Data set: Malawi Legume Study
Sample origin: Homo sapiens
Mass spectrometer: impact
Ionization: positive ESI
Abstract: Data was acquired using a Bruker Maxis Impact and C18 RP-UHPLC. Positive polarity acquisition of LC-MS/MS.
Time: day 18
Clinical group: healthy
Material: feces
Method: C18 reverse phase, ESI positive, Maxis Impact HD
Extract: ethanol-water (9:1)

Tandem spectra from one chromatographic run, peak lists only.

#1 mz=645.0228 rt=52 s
149.059/100 281.153/15 289.226/15 315.127/26 332.117/16 337.112/19 485.244/17 641.502/26 642.008/26 645.024/44

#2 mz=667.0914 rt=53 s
247.934/7 254.929/5 337.108/11 338.108/9 353.079/5 393.968/5 413.975/5 455.992/6 622.026/100 623.024/17

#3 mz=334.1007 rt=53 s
105.033/8 123.055/1 130.964/1 149.059/100 150.063/15 151.061/2 205.099/1 213.162/1 243.061/1 283.068/1

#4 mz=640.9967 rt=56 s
205.129/79 278.101/72 295.035/74 334.108/72 335.106/68 459.943/68 602.017/100 603.026/92 623.054/72 641.006/87

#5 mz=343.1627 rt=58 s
105.033/37 105.071/3 145.003/3 163.023/3 163.075/100 164.079/12 199.142/4 204.071/4 207.240/3 341.264/4

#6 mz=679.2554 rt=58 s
226.045/2 233.061/2 337.104/47 338.106/10 364.878/2 365.136/100 366.140/28 367.147/6 489.501/2 622.040/4

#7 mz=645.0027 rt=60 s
149.060/100 163.076/17 250.975/18 256.850/17 282.079/16 315.118/28 337.103/60 393.980/17 642.986/28 645.011/60

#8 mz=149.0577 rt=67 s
105.034/30 106.036/1 117.053/2 121.063/1 122.020/1 128.020/1 149.059/100

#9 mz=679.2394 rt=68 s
337.104/44 338.101/5 349.872/2 365.072/2 365.135/100 366.138/21 367.142/2 393.982/2 536.096/2 550.500/2

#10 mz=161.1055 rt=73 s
77.042/5 85.067/5 105.032/8 128.047/5 129.020/7 132.974/7 136.950/6 140.037/10 144.081/100 145.085/24

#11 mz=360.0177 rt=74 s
101.072/7 105.039/18 106.037/9 136.932/12 163.074/100 164.077/33 234.062/8 288.827/8 340.090/8 350.016/9

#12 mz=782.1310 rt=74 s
144.081/100 145.085/11 161.108/67 162.111/17 202.142/10 345.078/10 359.076/12 477.984/9 583.481/9 622.028/23

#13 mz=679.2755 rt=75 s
140.998/2 337.102/45 338.108/10 347.960/2 365.136/100 366.104/2 366.140/23 367.139/4 372.082/2 505.158/2

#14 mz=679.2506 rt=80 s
310.150/2 337.104/52 338.105/8 339.107/3 365.066/3 365.134/100 366.140/31 368.138/3 566.535/3 599.522/2

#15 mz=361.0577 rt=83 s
95.048/5 105.037/10 107.050/8 163.074/100 164.072/9 185.014/4 197.014/5 231.996/5 245.034/5 361.053/10

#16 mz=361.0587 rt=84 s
105.035/11 163.024/9 163.074/100 164.080/17 184.076/7 191.002/8 196.997/7 242.737/8 283.044/8 361.056/25

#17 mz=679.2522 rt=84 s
243.099/2 327.036/2 336.084/3 337.104/36 338.112/6 365.084/6 365.136/100 366.139/28 451.052/2 586.502/2

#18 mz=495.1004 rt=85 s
197.019/9 200.016/9 227.015/10 242.038/8 245.035/12 337.097/17 361.059/100 365.138/12 427.016/8 492.683/9

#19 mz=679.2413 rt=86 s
337.102/56 338.102/9 354.778/2 365.137/100 366.141/28 367.141/7 399.174/2 485.111/2 516.127/2 622.050/3

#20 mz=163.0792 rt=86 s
87.047/20 95.049/15 105.034/100 111.044/22 118.957/18 134.058/15 144.042/17

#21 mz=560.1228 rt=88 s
202.012/21 215.016/13 282.002/16 282.024/25 283.032/14 300.038/23 403.067/17 405.433/16 456.889/12 560.127/100

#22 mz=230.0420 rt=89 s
105.033/11 109.071/7 128.071/12 137.038/8 201.082/7 207.103/7 210.037/7 218.071/10 224.832/7 230.040/100

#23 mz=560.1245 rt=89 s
197.010/16 199.970/11 202.017/22 220.030/12 236.023/13 254.032/14 282.028/43 295.988/14 411.078/16 560.127/100

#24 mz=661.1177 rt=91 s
264.017/17 282.029/50 284.031/12 300.037/21 337.107/21 354.144/12 413.985/16 453.059/100 454.064/25 471.094/12

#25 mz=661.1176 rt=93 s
238.035/26 246.013/25 264.018/22 282.028/82 451.036/21 453.066/100 454.057/29 455.061/23 471.069/30 540.003/18

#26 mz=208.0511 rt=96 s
116.053/2 134.059/4 144.041/5 148.039/3 162.054/100 163.057/7 190.049/19

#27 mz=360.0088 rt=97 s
81.071/8 105.035/13 162.057/7 163.076/100 164.078/23 175.095/7 210.036/8 220.022/7 269.086/8 358.231/7

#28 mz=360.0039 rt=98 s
105.032/17 149.059/13 163.075/100 164.038/8 164.089/9 171.114/7 321.212/8 327.961/9 339.077/8 348.012/7

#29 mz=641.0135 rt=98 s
149.057/67 302.934/37 325.173/33 502.048/59 514.134/38 602.024/100 617.930/44 622.013/39 623.026/58 631.677/38

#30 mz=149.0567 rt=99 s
103.028/1 105.033/20 106.040/2 107.952/1 118.985/1 122.022/2 126.015/1 133.991/1 136.021/2 149.059/100

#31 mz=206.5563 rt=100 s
107.026/13 133.048/8 134.063/8 154.007/11 162.006/8 162.053/100 179.010/19 190.049/33 195.053/8 197.014/27

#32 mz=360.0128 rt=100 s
105.035/45 143.137/9 149.056/10 163.075/100 164.077/18 229.121/8 295.012/10 307.106/10 309.950/9 355.149/8

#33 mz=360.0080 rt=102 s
77.040/4 105.036/16 147.115/5 150.064/5 163.076/100 164.076/13 174.971/4 210.097/5 223.810/4 243.165/5

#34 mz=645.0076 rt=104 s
149.060/38 267.068/31 275.983/27 337.098/73 586.958/31 603.004/29 622.025/40 642.006/63 643.267/29 645.006/100

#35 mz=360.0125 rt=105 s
95.047/9 105.034/29 163.041/16 163.074/100 164.072/17 219.055/8 231.941/11 297.977/8 300.224/9 360.010/9

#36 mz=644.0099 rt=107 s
149.058/30 315.117/12 316.139/7 337.105/10 373.962/7 416.971/7 452.974/6 602.034/10 641.007/23 644.010/100

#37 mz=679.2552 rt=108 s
233.933/3 252.048/3 337.103/51 338.107/21 365.086/6 365.135/100 366.139/19 367.140/3 392.982/4 622.035/3

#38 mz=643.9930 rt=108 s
149.038/29 149.061/100 204.969/50 273.036/30 315.124/33 329.123/30 393.964/31 465.036/33 604.187/29 641.003/87

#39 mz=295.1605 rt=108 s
91.057/10 135.990/10 136.075/100 150.078/19 199.084/11 212.919/8 213.068/8 234.053/7 253.013/11 295.160/25

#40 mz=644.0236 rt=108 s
149.059/80 332.150/34 334.095/40 341.028/35 349.981/26 389.031/24 414.034/25 547.893/27 602.023/31 641.013/100

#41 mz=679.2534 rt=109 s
337.032/3 337.102/36 338.105/8 365.135/100 366.138/13 367.134/5 401.061/3 468.972/3 524.913/4 622.050/2

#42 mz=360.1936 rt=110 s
105.034/38 116.073/10 136.073/8 163.076/100 164.078/16 171.954/8 273.009/8 295.165/10 302.333/13 309.283/8

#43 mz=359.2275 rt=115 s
101.074/8 105.032/24 136.072/8 163.077/100 197.130/8 244.931/8 288.055/11 330.931/10 340.689/9 341.220/21

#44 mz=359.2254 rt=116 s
86.101/10 95.087/6 105.035/14 163.075/100 178.028/7 183.112/9 197.128/15 214.156/15 289.050/7 342.219/10

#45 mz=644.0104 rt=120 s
105.032/10 149.059/23 267.048/7 333.168/5 365.129/8 534.091/6 585.020/6 602.025/7 641.014/31 644.011/100

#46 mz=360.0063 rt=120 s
105.035/23 115.083/8 126.103/8 131.108/10 163.072/100 164.078/34 195.078/12 273.167/12 324.162/7 339.725/10

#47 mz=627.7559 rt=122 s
126.054/16 138.057/32 292.922/10 302.128/12 333.957/18 478.231/10 619.237/11 622.036/10 624.038/100 625.037/60

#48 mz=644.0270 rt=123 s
219.076/9 308.993/9 332.140/10 602.031/14 622.022/10 640.899/9 641.025/22 641.484/9 641.545/10 644.018/100

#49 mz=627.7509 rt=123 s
126.054/14 234.075/9 274.928/13 290.941/8 292.952/10 351.961/8 415.974/17 459.986/9 624.034/100 625.045/25

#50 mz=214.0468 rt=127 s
86.098/9 151.952/5 187.130/8 195.104/7 196.981/8 197.157/6 202.019/5 214.048/100

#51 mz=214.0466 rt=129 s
84.961/6 97.066/11 105.030/7 133.104/8 143.994/7 162.001/6 203.959/8 209.059/7 209.095/9 214.050/100

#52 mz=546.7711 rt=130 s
171.079/12 186.018/10 187.018/9 233.074/9 266.039/15 271.028/9 337.102/100 412.681/9 544.131/52 545.140/11

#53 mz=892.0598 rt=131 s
156.011/24 245.936/6 271.033/59 272.034/8 475.993/5 477.994/5 540.006/13 558.017/6 622.025/100 623.026/19

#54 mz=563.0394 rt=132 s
271.035/7 293.012/100 294.022/15 295.009/16 311.015/7 314.103/9 337.102/14 363.006/7 489.556/8 505.186/7

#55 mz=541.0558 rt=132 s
155.982/4 156.010/32 270.989/6 271.032/100 272.034/16 273.028/18 345.000/3 363.006/4 455.119/5 470.106/4

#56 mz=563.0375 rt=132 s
156.011/10 293.012/100 294.017/16 294.999/7 310.961/7 311.030/7 326.989/8 337.095/14 521.104/7 559.188/8

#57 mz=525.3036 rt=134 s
127.089/17 155.078/21 156.088/10 202.089/7 254.149/14 337.109/11 507.254/7 522.702/9 522.733/8 525.302/100

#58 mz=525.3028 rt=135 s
127.085/19 155.080/28 169.130/14 254.149/10 272.157/15 283.180/13 311.165/8 337.106/14 523.233/12 525.305/100

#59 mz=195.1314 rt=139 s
111.042/46 120.080/47 121.088/35 132.078/68 135.043/57 166.082/41 168.100/51 177.019/35 193.100/48 195.130/100

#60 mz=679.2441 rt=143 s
163.078/2 243.096/5 337.102/41 338.106/9 339.108/3 365.080/7 365.135/100 366.139/23 367.138/3 511.029/3

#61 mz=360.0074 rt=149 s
105.032/32 163.075/100 180.045/6 204.828/7 207.043/6 228.136/13 262.093/6 263.036/6 263.138/7 339.658/7

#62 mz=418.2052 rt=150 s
123.044/63 124.047/6 165.053/19 236.128/90 237.133/14 238.138/4 252.157/4 253.153/100 254.159/10 418.204/41

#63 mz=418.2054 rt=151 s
123.045/61 137.061/4 165.053/12 235.146/6 236.127/100 237.131/14 249.126/3 253.154/100 254.156/14 418.206/47

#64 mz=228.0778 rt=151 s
105.034/16 121.032/9 123.044/10 147.042/11 160.987/11 182.117/10 195.089/9 204.966/11 215.022/13 228.077/100

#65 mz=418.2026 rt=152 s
123.044/55 137.061/16 165.055/29 236.126/53 237.132/41 253.155/89 254.152/21 301.199/13 319.215/14 418.209/100

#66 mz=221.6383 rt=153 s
99.082/7 107.049/100 108.054/11 130.145/8 147.044/12 149.058/7 206.116/56 207.118/17 209.077/10 217.042/7

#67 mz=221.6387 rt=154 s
99.090/6 105.035/6 107.051/100 108.052/15 147.045/6 161.016/5 172.077/5 206.119/45 207.121/7 215.017/5

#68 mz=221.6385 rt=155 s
100.072/3 107.049/100 108.052/12 121.068/10 138.093/4 147.083/4 185.057/3 194.944/4 206.118/22 209.997/4

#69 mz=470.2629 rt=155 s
171.116/15 177.056/28 206.118/22 207.120/53 236.126/19 237.132/14 253.153/22 294.216/54 307.192/15 470.261/100

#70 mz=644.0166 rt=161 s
149.060/28 218.105/10 258.883/9 313.195/10 327.123/12 337.107/14 602.012/14 618.329/11 641.505/13 644.017/100

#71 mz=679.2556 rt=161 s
132.051/2 154.076/2 265.289/2 337.104/33 338.109/16 365.135/100 366.140/21 367.143/4 463.211/2 597.609/2

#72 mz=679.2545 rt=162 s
141.094/3 337.103/51 338.107/8 359.089/3 365.136/100 366.138/22 367.144/6 411.269/3 523.240/3 622.049/3

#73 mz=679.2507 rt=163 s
268.128/3 296.757/3 322.063/3 337.104/74 338.104/8 365.134/100 366.136/22 367.140/4 622.033/5 630.066/3

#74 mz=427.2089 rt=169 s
123.046/8 230.108/7 236.135/11 244.121/8 253.150/12 258.133/14 303.131/76 304.138/31 371.130/7 427.208/100

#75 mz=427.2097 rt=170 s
137.062/6 139.060/7 172.098/5 199.088/5 230.104/6 244.115/7 286.119/6 303.132/68 304.140/30 427.207/100

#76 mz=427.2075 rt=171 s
86.097/8 147.033/9 155.048/14 213.161/7 215.083/9 303.131/100 304.151/13 361.191/12 420.701/8 427.205/52

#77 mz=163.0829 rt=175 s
77.040/13 84.957/11 105.032/100 106.037/9 106.851/9 108.077/11 139.986/9 140.028/13

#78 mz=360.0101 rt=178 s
105.033/17 148.078/6 149.056/6 163.075/100 164.078/16 203.122/5 224.149/6 287.145/5 353.696/8 358.268/6

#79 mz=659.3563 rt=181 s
147.077/24 228.101/28 229.157/23 333.140/25 337.106/17 376.222/14 575.776/13 650.362/15 650.857/18 659.358/100

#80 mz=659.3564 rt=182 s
129.102/15 157.063/17 181.100/8 226.154/12 228.103/12 229.153/38 230.161/14 524.422/8 618.278/10 659.357/100

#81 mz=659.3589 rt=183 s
175.070/16 185.094/12 229.159/34 333.140/18 337.103/20 412.265/16 511.284/11 618.272/14 641.001/17 659.355/100

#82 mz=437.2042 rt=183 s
137.058/9 152.079/9 273.169/8 316.047/9 352.081/8 399.070/14 415.512/9 435.056/13 435.255/9 437.201/100

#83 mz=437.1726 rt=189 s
147.048/13 307.053/15 318.052/11 321.073/12 378.106/39 379.094/14 417.082/12 420.139/17 421.146/20 437.175/100

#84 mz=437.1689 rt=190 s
294.051/11 317.064/12 319.052/14 349.071/26 378.095/41 379.104/24 399.080/15 420.137/39 421.143/13 437.167/100

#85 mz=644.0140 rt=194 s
149.060/25 183.989/9 337.104/19 344.960/9 457.994/10 501.758/10 579.213/9 602.022/10 641.374/9 644.009/100

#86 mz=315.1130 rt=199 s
105.032/10 149.059/100 150.063/11

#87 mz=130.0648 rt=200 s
129.049/5 130.028/8 130.065/100 130.157/7

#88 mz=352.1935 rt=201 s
113.092/4 124.075/19 125.078/4 136.075/20 164.070/50 165.071/3 180.047/4 182.080/100 183.083/12 233.080/3

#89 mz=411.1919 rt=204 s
145.025/24 147.043/62 149.061/22 159.004/14 177.054/100 178.053/22 235.143/71 261.127/12 265.155/46 287.123/13

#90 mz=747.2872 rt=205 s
179.963/10 433.175/100 434.178/59 570.620/13 574.239/11 582.653/11 622.038/12 644.006/12 705.981/16 730.751/11

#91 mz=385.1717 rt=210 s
173.065/13 232.056/31 233.057/11 283.061/12 325.116/12 351.085/29 351.117/12 367.268/11 383.269/12 385.174/100

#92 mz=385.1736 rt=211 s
170.925/30 179.097/26 232.059/100 265.104/26 293.078/46 325.049/28 334.097/22 343.118/23 367.266/48 369.096/26

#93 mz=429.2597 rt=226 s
84.085/11 149.010/13 165.088/15 310.664/8 396.272/8 407.066/8 427.143/8 427.184/8 427.303/8 429.258/100

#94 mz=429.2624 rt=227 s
124.084/7 149.059/13 161.132/7 165.091/7 177.057/7 199.186/6 271.143/6 363.248/6 427.238/7 429.263/100

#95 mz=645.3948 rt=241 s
161.130/14 327.263/12 337.070/17 337.102/100 397.318/15 415.321/23 429.235/12 546.888/13 642.315/12 643.284/16

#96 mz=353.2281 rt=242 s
123.074/10 133.068/9 133.103/13 135.116/13 147.116/13 161.134/14 227.179/11 276.130/9 338.996/12 353.229/100

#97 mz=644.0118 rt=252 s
149.059/15 169.033/8 233.040/8 262.132/8 338.103/10 514.947/7 545.229/7 602.022/16 635.352/8 644.012/100

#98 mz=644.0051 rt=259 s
86.098/15 149.055/16 179.001/10 337.100/11 381.317/12 425.703/11 523.424/9 601.982/8 641.001/16 644.011/100

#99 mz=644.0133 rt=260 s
227.179/12 333.169/21 337.101/11 399.111/16 437.271/13 464.179/13 493.126/11 619.961/12 640.835/16 644.010/100

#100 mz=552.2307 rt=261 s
395.232/33 413.241/37 431.250/27 432.251/18 493.189/19 511.203/35 512.223/17 529.213/100 530.218/58 531.207/12

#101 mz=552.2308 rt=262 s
395.230/32 413.238/65 414.242/14 431.247/24 432.250/11 493.195/26 511.204/36 512.207/11 529.212/100 530.218/27

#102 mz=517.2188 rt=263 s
134.102/9 142.939/100 192.118/9 273.104/10 283.149/8 302.975/8 357.272/10 487.556/12 514.278/8 517.222/48

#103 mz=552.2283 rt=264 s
337.107/8 395.224/16 413.238/28 414.239/12 431.245/17 493.193/24 511.202/19 529.215/100 530.217/22 531.213/8

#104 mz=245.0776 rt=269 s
124.088/19 175.078/11 187.148/11 205.254/15 214.125/12 217.074/13 223.117/44 232.123/30 241.126/100 242.138/23

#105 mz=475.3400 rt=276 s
86.096/10 134.090/10 224.152/6 397.297/8 405.043/6 431.281/6 432.278/7 472.831/10 473.312/7 475.340/100

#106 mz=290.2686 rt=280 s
89.080/10 102.890/9 109.089/9 109.103/9 113.977/9 199.054/10 216.036/11 242.247/40 260.137/10 290.267/100

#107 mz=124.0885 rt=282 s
82.066/6 84.961/8 124.086/100

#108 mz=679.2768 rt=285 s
272.003/3 337.106/71 338.106/9 365.074/5 365.136/100 366.137/16 437.130/2 605.795/3 644.687/2 676.478/2

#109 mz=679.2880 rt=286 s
140.069/3 337.106/52 338.076/4 338.113/13 364.937/3 365.135/100 366.139/26 367.142/5 381.079/3 475.169/3

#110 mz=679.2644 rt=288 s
84.041/3 139.064/3 239.918/3 273.028/3 337.105/43 338.111/10 365.135/100 366.138/16 367.141/3 663.423/3

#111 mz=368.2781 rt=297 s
85.025/12 132.011/11 157.050/14 179.074/8 247.931/14 288.997/10 348.423/8 365.138/11 366.138/100 368.276/73

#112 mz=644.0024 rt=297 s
397.290/10 400.183/9 462.701/10 516.071/9 517.113/11 517.198/9 531.516/10 572.213/9 641.329/10 644.010/100

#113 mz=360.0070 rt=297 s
86.099/13 105.033/20 121.104/10 147.119/12 149.049/11 163.074/100 175.115/9 188.999/10 201.162/9 341.251/10

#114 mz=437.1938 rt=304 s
109.108/10 128.963/8 146.106/8 156.075/12 166.094/9 250.250/8 307.905/8 399.075/12 415.031/9 437.191/100

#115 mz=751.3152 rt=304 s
100.937/4 337.110/7 375.122/4 379.064/4 437.192/100 438.156/6 438.197/21 439.195/10 622.035/4 751.309/5

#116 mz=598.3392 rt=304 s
162.056/24 190.052/24 205.124/12 208.034/18 208.062/100 209.059/16 355.260/16 375.263/14 531.706/16 580.315/14

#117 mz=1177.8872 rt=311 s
275.200/2 339.268/3 357.279/100 358.282/25 359.285/3 375.289/10 376.293/3 785.594/32 786.597/16 787.601/5

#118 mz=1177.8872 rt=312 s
275.200/2 339.268/3 357.279/100 358.282/26 359.286/3 375.289/10 376.292/3 785.594/32 786.598/16 787.599/4
